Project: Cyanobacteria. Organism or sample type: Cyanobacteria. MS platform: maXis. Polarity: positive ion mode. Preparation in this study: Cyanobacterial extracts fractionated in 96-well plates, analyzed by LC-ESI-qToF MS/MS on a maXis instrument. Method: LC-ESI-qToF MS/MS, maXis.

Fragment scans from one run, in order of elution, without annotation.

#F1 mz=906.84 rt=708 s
moz = { 158.96,169.67,226.95,227.96,228.95,280.98,294.94,341.18,352.19,362.92,363.92,430.91,490.34,498.90,515.23,520.26,533.25,549.26,566.39,566.89,575.26,576.27,634.88,661.30,662.31,702.86,770.85,903.55 };
h = { 7,7,100,8,15,7,9,8,8,36,8,25,9,9,11,10,8,7,7,20,17,8,27,16,21,20,30,24 };

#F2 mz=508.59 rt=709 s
moz = { 158.97,226.95,229.12,242.27,254.28,256.26,256.30,256.88,263.12,270.32,284.29,285.33,307.80,369.14,388.85,399.31,443.28,464.53,469.33,484.42,491.33,505.74,508.49,508.58 };
h = { 3,3,3,3,3,2,3,3,3,2,3,3,3,3,3,4,3,4,3,3,4,3,4,100 };

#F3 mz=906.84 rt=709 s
moz = { 50.34,158.96,226.95,296.96,362.92,430.92,431.76,475.23,498.90,515.24,516.24,520.25,521.26,566.89,575.26,576.27,594.28,606.28,634.87,654.33,661.31,662.32,702.86,704.87,770.85,903.14,903.55,904.55 };
h = { 8,8,100,8,24,16,9,8,16,10,10,9,8,22,31,13,9,8,20,8,23,13,20,9,26,8,24,18 };

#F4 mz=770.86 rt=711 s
moz = { 54.78,90.98,119.09,149.04,158.96,213.11,226.95,227.95,242.93,279.18,294.94,345.41,362.92,370.93,422.93,430.92,447.90,481.33,498.90,508.57,518.84,566.89,567.89,634.87,742.39,770.71,770.85,771.00 };
h = { 5,6,7,7,25,6,100,7,7,6,13,6,27,7,6,18,6,8,30,6,6,37,14,20,6,5,10,11 };

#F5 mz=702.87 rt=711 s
moz = { 140.96,148.98,157.98,158.96,159.96,226.95,265.34,294.94,298.92,301.18,362.92,370.90,399.59,401.94,416.39,430.43,430.92,431.92,432.92,498.90,499.90,566.89,570.85,624.82,634.88,699.48,702.85,702.95 };
h = { 5,6,5,23,5,100,7,5,6,6,17,6,5,6,6,6,59,25,5,29,9,11,6,6,6,6,6,7 };

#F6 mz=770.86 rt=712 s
moz = { 55.96,80.50,158.96,159.97,216.92,226.95,227.66,227.97,235.13,279.19,294.94,301.19,362.87,362.93,430.91,431.91,470.84,498.90,566.88,567.87,634.88,678.79,686.89,697.75,702.87,703.00,770.54,770.85 };
h = { 5,6,28,7,11,100,6,8,8,6,6,7,6,23,18,8,6,36,15,9,15,6,6,6,16,5,11,7 };

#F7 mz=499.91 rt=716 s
moz = { 90.98,113.87,158.97,182.90,184.89,197.11,210.83,226.26,226.95,227.95,228.95,252.88,294.94,362.93,364.92,366.91,430.91,451.51,458.99,496.53,496.57,496.82,497.31,497.57 };
h = { 5,5,21,5,4,5,5,6,100,8,7,9,11,7,5,6,6,7,4,4,10,3,6,4 };

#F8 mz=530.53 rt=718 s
moz = { 50.32,158.96,226.95,227.95,259.91,283.20,284.82,288.05,294.94,324.90,347.25,352.90,420.79,488.47,492.50,526.83,528.33,528.54,530.53,530.80 };
h = { 9,12,100,8,9,9,11,8,8,7,8,6,8,6,10,10,8,17,6,8 };

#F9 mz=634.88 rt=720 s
moz = { 90.97,114.72,127.98,141.01,158.96,159.97,226.95,227.96,228.22,256.09,284.30,294.94,303.27,313.28,354.39,362.92,430.91,431.92,432.91,498.90,520.59,566.88,595.00,600.37,612.22,633.11,633.18,634.71 };
h = { 14,9,8,7,78,6,100,15,6,6,7,19,7,9,10,78,64,7,6,29,9,10,8,8,8,8,6,7 };

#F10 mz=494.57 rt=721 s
moz = { 138.88,158.96,226.95,242.28,252.38,270.31,294.94,318.79,352.89,356.91,362.93,373.88,375.79,379.92,381.81,424.93,428.22,430.92,478.45,491.30,492.26,492.51,492.53,494.25,494.33,494.46,494.57,494.74 };
h = { 1,2,20,2,2,2,2,1,1,1,5,1,1,1,2,1,1,2,1,2,1,2,1,1,2,2,100,1 };

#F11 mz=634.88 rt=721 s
moz = { 73.88,90.97,158.96,159.00,160.97,161.01,221.99,226.95,227.84,227.95,264.26,292.15,294.94,301.17,311.36,324.84,362.72,362.93,429.19,430.91,431.91,466.54,498.90,510.55,566.88,567.88,569.37,632.49 };
h = { 5,6,26,4,4,5,6,100,6,5,4,4,21,4,6,5,5,35,4,50,7,5,17,5,11,4,6,6 };

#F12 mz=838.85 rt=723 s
moz = { 90.97,127.41,154.96,157.56,158.96,162.93,226.95,227.95,267.98,304.99,313.17,329.26,362.93,370.97,420.91,430.91,498.90,499.91,566.89,567.90,608.25,634.88,702.87,703.87,704.27,710.73,770.87,795.31 };
h = { 5,5,5,7,9,6,100,5,5,6,6,7,22,5,6,25,18,5,28,16,5,27,40,5,6,6,13,5 };

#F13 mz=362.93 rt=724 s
moz = { 158.96,193.09,226.95,227.95,228.96,263.12,277.08,361.14,361.20,361.23,361.27,363.21,363.25 };
h = { 88,6,100,4,7,11,6,7,4,5,4,7,13 };

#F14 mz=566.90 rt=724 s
moz = { 70.17,135.07,158.96,159.97,178.98,191.15,214.85,226.95,227.96,230.94,255.22,269.18,294.13,294.94,295.94,362.93,363.93,364.93,430.91,431.90,455.51,510.55,520.58,564.67,565.00,566.62 };
h = { 8,9,56,7,7,8,8,100,13,8,6,7,8,11,6,73,14,10,50,5,10,7,7,7,7,5 };

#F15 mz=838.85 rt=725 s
moz = { 90.60,158.96,216.93,222.83,226.95,227.95,243.94,295.01,348.28,352.89,362.92,363.92,430.92,431.91,432.93,489.80,498.89,498.94,566.89,567.89,570.86,585.45,634.88,702.86,705.88,770.85,828.13,838.87 };
h = { 7,24,11,7,100,23,8,7,8,8,60,8,24,12,9,8,18,7,33,13,7,10,29,27,7,9,7,7 };

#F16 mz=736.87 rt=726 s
moz = { 78.08,158.96,160.97,212.31,226.95,235.13,294.94,362.93,430.91,432.93,437.04,447.87,498.90,499.91,502.88,510.10,522.59,566.89,567.89,568.90,599.36,601.20,643.11,691.04,695.61,702.86,734.76,736.49 };
h = { 9,23,7,7,100,7,10,35,77,12,10,7,21,10,8,7,7,50,9,9,13,7,7,7,7,15,8,11 };

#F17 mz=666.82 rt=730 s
moz = { 88.74,135.00,147.09,158.96,226.95,254.27,283.26,294.94,329.16,362.93,370.40,385.38,392.89,430.91,441.30,472.83,474.36,498.90,510.55,525.63,566.90,600.61,632.97,634.86,664.46,664.73,664.93,666.72 };
h = { 9,7,8,20,100,8,9,17,8,80,9,7,8,65,9,8,7,14,10,8,19,7,10,14,16,10,9,7 };

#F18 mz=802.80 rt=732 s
moz = { 136.11,146.12,158.96,162.94,211.95,216.02,225.65,226.95,229.69,280.21,294.94,323.16,329.89,362.93,380.93,430.92,498.91,499.90,509.82,530.83,566.90,589.88,667.14,702.87,734.66,799.65,800.49,800.66 };
h = { 10,7,35,9,8,9,7,100,7,8,13,9,12,40,8,29,27,14,7,9,14,9,8,13,7,14,7,9 };

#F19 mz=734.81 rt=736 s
moz = { 158.96,181.13,226.95,227.95,256.96,294.94,361.63,362.92,363.93,398.36,430.91,431.91,432.91,442.87,469.35,494.59,498.90,502.86,599.85,634.88,702.86,730.85,731.63,731.79,731.98,732.63,732.81,734.46 };
h = { 38,8,90,7,7,16,7,45,7,8,100,13,7,7,7,9,22,7,7,7,7,7,13,8,7,8,17,8 };

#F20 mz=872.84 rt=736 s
moz = { 158.96,226.95,227.95,294.94,362.93,430.91,498.89,499.91,566.89,598.84,619.28,634.88,702.86,754.75,770.84,795.79,804.82,808.23,826.77,833.20,838.83,868.57,869.77,870.58,870.71,871.18,872.84,873.18 };
h = { 13,100,13,16,27,35,9,11,37,8,8,14,40,8,12,9,8,10,10,10,10,15,9,8,11,10,17,9 };

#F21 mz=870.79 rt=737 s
moz = { 128.15,158.96,200.97,226.95,227.96,228.96,258.99,273.15,297.98,301.17,346.49,352.84,362.92,366.90,420.89,430.92,498.90,540.89,556.80,566.89,566.96,569.45,592.28,613.54,626.85,634.89,646.77,734.79 };
h = { 11,9,12,100,8,9,8,8,8,10,9,11,27,8,9,15,13,8,11,34,8,9,9,9,11,12,12,14 };

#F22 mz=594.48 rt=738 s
moz = { 120.98,122.96,133.08,169.20,184.89,226.95,256.26,283.33,284.30,353.09,362.93,430.91,456.83,457.84,524.82,525.82,553.45,554.45,555.45,556.45,591.48,592.36,592.58,592.65,592.86,594.11,594.47,594.65 };
h = { 6,7,7,6,10,50,7,6,10,7,19,9,19,8,9,7,100,40,35,19,7,15,9,8,7,6,14,20 };

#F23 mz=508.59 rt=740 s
moz = { 121.24,158.96,226.94,254.29,256.30,270.32,294.93,371.17,430.90,464.50,469.01,476.25,505.30,505.52,506.08,508.58 };
h = { 8,13,4,6,8,9,6,7,8,5,5,6,6,7,4,100 };

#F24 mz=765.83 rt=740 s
moz = { 158.96,197.52,218.91,226.33,226.95,229.72,294.93,352.80,362.93,420.80,429.06,430.91,431.91,465.21,498.90,566.88,624.83,626.85,634.88,674.77,692.84,698.53,699.63,700.63,702.86,724.92,727.75,765.48 };
h = { 14,7,8,7,100,8,11,7,38,7,8,24,7,8,22,16,7,8,27,9,7,7,8,11,10,7,7,17 };

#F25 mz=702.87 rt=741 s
moz = { 158.96,159.97,226.95,227.95,227.98,230.88,294.94,362.93,363.92,363.96,374.27,395.88,430.17,430.91,431.91,432.91,434.86,498.90,566.81,566.89,568.89,570.42,634.87,669.97,699.58,700.67,702.68,702.88 };
h = { 12,3,58,7,3,3,4,38,6,5,4,3,3,100,12,3,3,29,3,20,3,3,7,3,3,3,4,3 };

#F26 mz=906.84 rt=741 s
moz = { 146.11,158.96,226.95,227.95,264.86,268.97,291.15,294.94,327.15,357.21,362.93,363.94,365.94,430.91,498.90,566.89,570.38,634.88,669.88,680.80,702.87,708.77,770.85,771.88,838.84,902.68,903.56,906.56 };
h = { 6,17,100,6,6,6,6,10,6,6,20,8,6,19,18,10,6,24,6,6,28,6,38,7,12,7,7,7 };

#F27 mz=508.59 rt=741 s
moz = { 140.15,158.97,202.90,222.91,226.96,240.27,256.26,257.32,302.19,361.79,362.93,371.16,377.05,438.27,441.31,443.21,453.78,464.50,488.24,490.86,504.90,508.58 };
h = { 5,5,6,6,4,4,8,6,6,4,5,3,4,6,5,4,5,4,4,6,3,100 };

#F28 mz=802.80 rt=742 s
moz = { 158.96,226.95,227.95,228.95,235.13,244.96,294.94,329.23,362.93,369.18,378.92,430.91,433.41,434.89,442.38,498.90,518.56,529.99,566.88,624.79,634.87,635.89,667.84,713.06,735.51,783.82,799.63,802.66 };
h = { 36,100,12,10,7,7,16,8,40,7,9,47,8,9,10,32,8,7,22,9,7,8,8,7,8,9,8,7 };

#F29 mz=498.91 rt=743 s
moz = { 149.25,158.41,158.96,159.36,162.94,175.95,184.89,226.95,227.95,228.96,289.06,294.94,320.87,330.36,362.93,363.93,365.36,430.91,432.38,434.89,475.39,495.57,496.31,496.49,496.57,496.66,496.82,497.32 };
h = { 1,1,15,2,1,1,2,100,4,3,1,5,1,1,14,3,1,9,1,2,2,13,2,1,7,1,3,2 };

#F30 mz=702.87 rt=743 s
moz = { 158.96,194.99,226.47,226.95,227.95,228.95,276.14,280.12,294.93,300.87,362.93,363.92,430.83,430.92,431.92,433.91,437.27,498.90,499.90,566.89,567.88,634.88,634.93,636.89,698.55,699.81,702.86,703.13 };
h = { 54,6,7,94,12,6,7,8,6,6,36,6,6,100,15,7,5,36,9,38,9,14,9,7,6,6,7,6 };

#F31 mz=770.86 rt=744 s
moz = { 87.50,90.97,108.07,151.08,158.96,174.61,226.95,227.00,227.95,269.97,283.02,294.94,306.45,362.93,430.91,431.90,434.90,437.20,458.37,498.90,499.89,500.92,566.89,576.27,634.87,702.87,703.88,724.62 };
h = { 5,6,6,6,35,7,100,8,5,7,7,6,5,32,32,8,7,6,7,47,9,11,33,6,15,7,6,6 };

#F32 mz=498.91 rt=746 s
moz = { 90.97,133.54,158.96,159.97,160.98,226.95,227.95,242.28,258.28,264.98,294.94,298.92,320.89,362.93,364.87,364.93,428.25,430.91,442.37,456.13,458.12,464.51,495.56,496.31,496.37,496.42,496.57,496.82 };
h = { 10,6,30,6,5,100,6,4,5,4,6,6,4,33,4,8,6,11,5,4,4,5,17,6,5,4,11,4 };

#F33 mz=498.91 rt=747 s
moz = { 158.96,159.97,162.94,176.97,184.89,226.95,227.02,227.95,228.96,236.13,238.09,294.94,320.85,362.93,363.93,364.78,365.78,430.91,431.93,434.89,436.87,455.18,495.57,496.58,497.33,498.82,499.28 };
h = { 23,3,4,3,6,100,4,4,4,4,3,12,3,14,3,4,4,5,3,4,3,3,11,2,4,3,4 };

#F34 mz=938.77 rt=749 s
moz = { 158.96,164.45,200.95,226.95,277.12,277.17,294.93,336.92,362.61,362.93,363.92,378.91,390.94,430.91,443.71,498.89,522.59,566.89,634.88,702.86,770.85,772.86,802.68,864.85,879.43,901.78,906.82,935.73 };
h = { 18,8,10,100,8,16,9,9,10,17,8,8,8,36,13,12,8,34,8,10,19,9,9,10,10,10,9,8 };

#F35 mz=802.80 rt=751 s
moz = { 137.07,146.12,158.96,226.95,228.96,243.94,292.90,313.17,340.08,362.93,389.85,430.91,436.90,498.89,499.91,500.93,522.60,523.61,525.84,528.91,556.77,558.88,566.90,624.82,634.86,702.86,798.66,800.49 };
h = { 8,10,16,100,8,7,7,7,7,20,7,18,11,23,12,8,7,7,7,7,6,9,8,8,11,7,7,8 };
